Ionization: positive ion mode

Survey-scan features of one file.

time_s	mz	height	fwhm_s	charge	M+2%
80	220.023	5.9e3	18	-	-
80	184.001	5.2e3	14	-	-
81	257.975	6.3e3	8	-	-
81	139.986	5.2e3	66	-	-
82	110.008	2.9e4	71	-	-
82	273.955	1.2e4	22	-	-
82	158.961	7.5e3	26	-	-
83	165.047	6.9e3	32	-	-
83	218.151	1.2e4	6	-	-
83	255.945	8.4e3	10	-	-
83	220.023	5.9e3	8	-	-
84	236.070	2.9e4	25	-	-
84	231.907	5.3e3	14	-	-
85	185.023	5.3e3	7	-	-
85	272.933	4.9e3	6	-	-
87	322.054	8.3e3	7	-	-
87	306.081	3.1e4	6	-	-
87	368.052	6.3e3	5	-	-
87	308.046	1.1e4	8	-	-
88	284.099	3.0e4	5	-	-
88	574.161	2.7e4	4	1	5
88	159.027	1.8e4	8	-	-
88	371.050	1.5e4	5	-	-
88	370.030	8.0e3	5	-	-
88	309.043	7.8e3	8	-	-
88	353.041	5.2e4	5	1	-
88	119.035	1.5e4	5	-	-
88	135.030	9.1e3	5	-	-
88	412.079	8.0e3	6	-	-
88	429.067	7.6e3	6	-	-
88	638.110	6.5e3	4	1	-
88	482.999	5.8e3	5	1	-
88	337.064	5.7e3	3	1	48
88	222.040	4.9e3	5	2	-
89	220.999	3.5e4	5	-	-
89	559.392	2.1e4	3	1	-
89	269.089	9.7e3	5	-	-
89	193.003	9.3e3	5	1	-
89	154.022	7.3e3	5	2	-
89	237.989	6.5e3	6	-	-
89	388.041	5.7e3	5	1	-
89	205.021	5.7e3	5	-	-
89	621.121	5.0e3	4	1	14
91	241.981	3.5e4	2	-	-
91	316.054	3.0e4	2	1	-
91	88.952	2.5e4	1	-	-
91	141.000	1.9e4	12	-	-
91	198.940	1.9e4	1	-	-
91	77.038	1.9e4	1	-	-
91	188.921	1.6e4	2	-	-
91	88.022	1.4e4	2	-	-
91	299.047	1.4e4	2	-	-
91	163.029	1.3e4	1	-	-
91	100.112	1.2e4	1	-	-
91	231.910	9.9e3	3	-	-
91	151.035	8.3e3	53	-	-
91	368.848	7.0e3	2	-	-
91	467.023	5.6e3	2	-	-
91	101.950	5.5e3	53	-	-
92	257.979	6.5e3	18	-	-
94	272.936	4.8e3	4	-	-
94	257.975	6.0e3	2	-	-
95	231.907	5.1e3	6	-	-
95	158.027	2.7e4	211	-	-
97	255.942	7.3e3	4	-	-
97	185.115	5.4e3	7	-	-
99	231.907	5.4e3	17	-	-
102	290.945	8.4e3	42	-	-
103	220.023	7.3e3	21	-	-
103	187.055	6.0e3	50	-	-
103	128.019	2.2e4	53	-	-
103	257.975	7.0e3	11	-	-
104	273.955	1.5e4	29	-	-
104	79.018	7.8e3	51	-	-
105	118.122	9.5e3	49	-	-
105	203.034	9.9e3	50	-	-
106	134.117	1.3e4	8	1	-
106	293.073	7.8e3	4	-	-
106	262.163	5.9e3	2	1	-
106	291.052	1.4e4	2	-	-
106	159.028	8.8e3	3	-	-
107	188.066	5.3e4	3	1	-
107	137.046	3.4e4	4	-	-
107	275.073	2.2e4	3	1	-
108	185.023	6.9e3	15	-	-
109	257.979	7.2e3	3	-	-
109	112.050	4.7e3	2	-	-
109	160.987	1.5e4	52	-	-
109	297.108	6.7e3	3	-	-
109	412.254	5.7e3	3	-	-
110	192.066	2.3e4	3	1	-
110	146.060	1.2e4	3	-	-
110	209.092	1.2e4	2	-	-
110	246.206	7.3e3	3	-	-
110	174.054	5.2e3	3	-	-
110	272.936	4.8e3	3	-	-
110	257.975	6.2e3	5	-	-
110	136.075	6.0e3	2	-	-
111	167.012	8.7e3	52	-	-
111	299.154	1.1e4	3	-	-
111	321.109	5.5e3	2	2	-
111	351.164	9.2e3	2	2	-
112	346.033	2.9e4	2	-	-
112	542.067	2.2e4	2	1	-
112	630.083	2.2e4	2	1	9
112	327.059	2.0e4	2	2	-
112	355.039	2.0e4	2	2	-
112	653.109	1.5e4	2	-	-
112	136.062	1.5e4	2	-	-
112	334.521	9.8e3	2	-	-
112	668.028	8.4e3	2	-	-
112	338.047	7.4e3	2	2	-
112	388.009	7.0e3	2	-	-
112	397.010	4.8e3	3	-	-
113	112.050	2.2e4	2	-	-
113	278.071	7.4e3	2	-	-
113	346.536	5.4e3	2	-	-
113	263.354	4.9e3	2	-	-
113	152.056	3.7e4	2	-	-
113	153.041	2.6e4	2	-	-
113	354.030	1.9e4	2	2	-
113	307.064	1.1e4	2	-	-
113	556.003	7.0e3	2	-	-
113	335.058	6.1e3	1	-	-
113	518.056	5.0e3	2	-	-
113	669.104	1.8e4	2	1	6
113	498.557	1.0e4	2	-	-
114	310.176	1.0e4	6	-	-
114	279.092	7.7e3	39	-	-
114	480.080	6.6e3	3	-	-
114	636.761	5.9e3	2	-	-
114	707.050	4.8e3	2	1	-
114	210.050	5.0e3	3	-	-
114	254.161	4.8e3	2	-	-
114	779.855	4.8e3	2	-	-
114	369.110	5.3e4	2	1	-
114	119.073	2.5e4	2	-	-
114	263.071	1.5e4	3	-	-
114	654.096	1.1e4	2	1	10
114	234.059	1.1e4	3	-	-
114	333.992	1.0e4	3	-	-
114	534.190	8.5e3	2	1	-
114	453.064	8.4e3	2	-	-
114	117.057	8.3e3	3	-	-
114	120.336	5.6e4	2	-	-
114	149.061	4.2e4	3	1	-
114	102.046	3.1e4	2	-	-
114	91.054	2.9e4	2	1	-
114	131.049	1.7e4	2	1	-
114	267.029	1.7e4	3	-	-
114	93.070	1.7e4	3	1	-
114	572.138	1.5e4	2	-	-
114	77.039	1.5e4	3	1	-
114	204.034	1.3e4	3	-	-
114	302.000	1.2e4	3	-	-
114	188.068	1.2e4	3	1	-
114	245.061	7.7e3	3	-	-
114	391.094	7.6e3	2	-	-
114	286.574	5.0e3	2	-	-
114	467.078	4.9e3	2	-	-
115	247.128	8.7e3	2	-	-
115	550.117	8.7e3	2	1	-
115	491.583	5.0e3	2	2	-
115	589.136	1.4e4	2	1	-
115	279.096	9.1e3	4	-	-
115	439.598	6.0e3	2	-	-
116	573.142	1.3e4	2	1	-
116	314.046	5.3e3	2	-	-
116	367.150	3.3e4	2	-	-
116	306.054	1.3e4	2	-	-
116	357.247	6.5e3	2	-	-
116	336.071	3.2e4	2	1	8
116	617.203	1.9e4	2	-	-
116	244.165	9.7e3	3	-	-
116	236.073	8.4e3	7	-	-
117	483.275	6.4e3	2	2	-
117	472.285	5.7e3	2	2	-
117	177.952	6.4e3	2	-	-
118	240.102	1.8e4	2	1	-
118	250.093	3.7e4	2	1	-
118	136.062	1.3e4	3	-	-
118	342.165	1.2e4	2	1	-
118	574.127	1.9e4	2	-	-
118	306.544	9.4e3	2	2	-
119	305.085	2.2e4	2	1	-
119	310.128	8.3e3	3	-	-
119	590.119	5.4e3	2	-	-
119	509.224	1.1e4	2	2	-
119	408.223	7.7e3	2	-	-
119	265.080	1.1e4	3	-	-
119	137.046	6.6e3	2	-	-
119	487.237	6.2e3	2	2	-
120	364.876	3.6e4	2	3	-
120	365.541	7.4e3	2	-	-
121	381.698	7.4e3	2	2	-
121	546.804	6.8e3	2	-	-
121	88.953	2.6e4	2	-	-
121	198.941	1.8e4	1	-	-
121	188.921	1.4e4	2	-	-
121	318.879	1.3e4	1	-	-
121	88.022	1.1e4	2	-	-
121	299.047	1.0e4	2	-	-
121	141.000	1.0e4	128	-	-
121	77.038	7.4e3	1	-	-
122	120.080	2.0e4	4	-	-
122	185.023	7.6e3	18	-	-
122	203.033	4.8e3	24	-	-
122	427.225	3.1e4	2	2	-
122	315.678	1.7e4	2	2	-
122	326.144	7.9e3	1	-	-
122	430.227	5.7e3	2	1	-
122	348.102	6.5e3	2	-	-
122	407.686	5.2e3	2	-	-
123	79.018	5.1e3	26	-	-
123	472.239	1.9e4	2	1	-
123	247.128	8.9e3	2	-	-
123	255.595	4.9e3	2	-	-
123	298.040	6.3e3	9	-	-
123	257.979	6.0e3	11	-	-
123	137.045	4.8e3	2	-	-
124	311.123	6.3e3	2	1	-
124	134.117	5.2e3	124	-	-
124	295.128	1.4e4	2	1	-
125	360.201	8.5e3	2	3	-
125	239.966	5.0e3	5	-	-
125	427.140	1.4e4	2	1	-
126	255.945	1.1e4	14	-	-
126	242.097	9.2e3	3	-	-
127	258.064	1.7e4	2	-	-
127	220.117	4.1e4	2	-	-
127	195.123	1.2e4	2	-	-
127	233.077	8.4e3	2	1	-
127	150.049	5.6e3	2	-	-
127	129.535	4.9e3	2	-	-
128	334.111	1.7e4	2	1	-
128	128.019	1.4e4	109	-	-
129	252.071	1.0e4	3	-	-
129	424.192	7.5e3	2	2	-
129	236.070	6.5e3	3	-	-
129	406.202	6.2e3	2	-	-
129	247.128	3.3e4	2	1	-
129	347.847	1.3e4	2	3	-
129	201.123	7.5e3	2	1	-
129	521.268	7.1e3	2	2	-
129	218.151	6.7e3	62	-	-
129	450.262	6.4e3	2	2	-
129	229.118	6.0e3	2	-	-
129	344.685	5.7e3	2	1	-
130	118.122	6.4e3	21	-	-
130	506.460	6.3e3	2	-	-
130	218.977	4.9e3	3	-	-
130	390.208	4.8e3	3	3	-
131	253.121	1.8e4	2	-	-
131	315.043	1.3e4	2	-	-
131	317.042	6.0e3	2	1	-
131	506.258	5.6e3	2	-	-
131	243.130	5.7e3	3	-	-
131	408.885	1.4e4	3	3	-
131	289.149	5.8e3	2	-	-
131	70.013	5.2e3	115	-	-
132	268.174	1.7e4	2	-	-
132	207.109	1.2e4	2	-	-
132	231.907	5.2e3	25	-	-
133	236.073	6.4e3	3	-	-
133	316.147	1.8e4	2	-	-
133	233.159	1.7e4	3	-	-
133	334.158	1.6e4	2	1	-
133	337.129	7.2e3	2	1	-
133	417.244	5.3e4	2	1	-
133	233.155	1.7e4	2	-	-
133	446.258	8.1e3	2	-	-
133	593.325	6.9e3	2	1	-
133	373.197	5.8e3	2	1	-
134	517.261	2.7e4	2	1	-
134	256.459	1.1e4	2	-	-
134	384.184	2.1e4	2	2	-
134	729.414	1.3e4	2	1	-
134	630.343	9.9e3	2	-	-
134	472.757	8.2e3	2	2	-
134	356.205	6.9e3	2	2	-
134	302.195	4.2e4	2	1	-
134	485.359	1.4e4	2	1	-
134	430.705	7.5e3	2	2	-
135	621.759	9.3e3	2	2	-
135	142.976	2.4e4	24	-	-
135	185.019	1.0e4	2	-	-
136	391.227	2.6e4	2	3	-
136	266.648	8.5e3	3	-	-
136	226.037	6.8e3	2	-	-
136	296.135	1.0e4	2	-	-
136	270.191	5.1e3	2	-	-
136	476.759	1.3e4	2	2	-
136	318.175	1.1e4	3	3	-
136	236.073	5.7e3	3	-	-
136	257.975	5.4e3	5	-	-
137	181.071	6.9e3	2	-	-
137	157.083	4.9e3	2	-	-
137	446.260	7.1e3	5	-	-
137	500.922	6.3e3	3	3	-
138	340.683	1.2e4	3	-	-
138	139.018	9.2e3	80	-	-
138	185.023	6.9e3	44	-	-
138	272.933	6.8e3	19	-	-
138	277.103	6.2e3	3	-	-
138	239.149	2.0e4	3	-	-
138	340.687	1.0e4	3	-	-
138	136.061	9.5e3	3	-	-
138	257.979	5.4e3	5	-	-
138	298.097	2.6e4	3	1	-
138	262.133	1.6e4	2	-	-
138	571.057	4.8e3	2	-	-
138	341.184	9.3e3	2	-	-
138	375.188	8.7e3	3	-	-
138	236.070	5.2e3	5	-	-
140	346.220	1.1e4	2	-	-
140	348.175	9.5e3	3	-	-
140	485.356	4.7e4	2	1	4
140	243.184	2.7e4	2	-	-
140	229.155	1.6e4	3	-	-
140	243.044	1.3e4	2	-	-
140	148.112	1.1e4	2	1	-
140	160.075	9.3e3	2	-	-
140	373.001	8.0e3	3	1	-
140	159.092	4.7e4	2	-	-
140	188.318	4.4e4	2	-	-
140	143.074	4.3e4	2	-	-
140	117.057	3.7e4	2	-	-
140	132.081	3.7e4	2	1	-
140	115.054	3.2e4	2	-	-
140	289.049	2.5e4	2	1	-
140	227.078	2.5e4	2	1	-
140	142.065	2.2e4	2	-	-
140	130.064	2.0e4	2	1	-
140	622.326	1.3e4	2	-	-
140	306.039	1.2e4	2	1	-
140	284.071	7.7e3	2	-	-
140	178.134	7.4e3	2	1	-
140	302.079	5.8e3	2	-	-
140	341.011	5.7e3	2	-	-
140	91.054	5.6e3	2	-	-
140	498.261	5.2e3	3	-	-
141	622.077	8.9e3	2	2	-
141	498.061	7.3e3	2	-	-
141	497.866	6.3e3	2	-	-
141	261.143	1.0e4	2	-	-
141	590.313	1.1e4	3	-	-
141	416.248	9.0e3	2	-	-
141	590.061	6.9e3	2	-	-
142	708.361	1.2e4	2	-	-
142	566.891	8.8e3	2	-	-
142	708.107	7.6e3	2	2	-
142	566.688	6.3e3	2	-	-
142	567.288	5.6e3	2	-	-
142	366.189	5.1e3	3	2	-
142	708.858	4.8e3	2	-	-
142	567.087	7.6e3	2	-	-
142	386.627	2.3e4	2	2	-
142	734.299	2.3e4	2	1	11
142	405.601	5.0e3	2	-	-
143	577.262	8.1e3	2	1	-
143	441.331	7.7e3	2	-	-
143	633.328	5.8e3	3	3	-
143	255.942	1.1e4	2	-	-
143	475.252	8.8e3	2	2	-
143	475.504	8.8e3	2	-	-
143	221.169	6.6e3	2	-	-
143	682.040	5.5e3	2	3	-
143	534.623	9.6e3	2	3	-
143	400.970	6.7e3	2	2	-
144	401.225	5.2e3	3	-	-
144	437.261	3.1e4	2	2	-
144	692.043	6.7e3	2	3	-
144	459.241	5.4e3	2	2	-
144	590.301	6.0e3	2	2	-
144	488.731	5.0e3	2	2	-
145	261.143	3.4e4	2	-	-
145	257.975	5.2e3	3	-	-
145	442.557	2.7e4	2	3	-
145	390.184	5.7e3	2	-	-
145	676.336	5.5e3	2	2	-
145	676.084	4.9e3	2	-	-
146	547.619	7.7e3	3	-	-
146	378.628	6.5e3	2	-	-
146	362.192	6.1e3	2	-	-
146	283.175	3.6e4	2	1	-
146	255.945	1.2e4	8	-	-
146	321.130	6.5e3	2	-	-
146	475.917	5.8e3	2	3	-
146	533.865	5.5e3	2	-	-
146	300.200	5.5e3	2	-	-
147	686.317	1.4e4	2	-	-
147	362.636	8.7e3	2	2	-
147	155.154	2.4e4	2	1	-
147	272.933	7.3e3	10	-	-
147	316.209	1.9e4	3	-	-
147	504.936	5.0e3	3	1	-
148	257.975	5.5e3	16	1	-
148	434.872	9.5e3	2	3	-
148	319.134	5.9e3	3	-	-
148	651.807	5.7e3	2	2	-
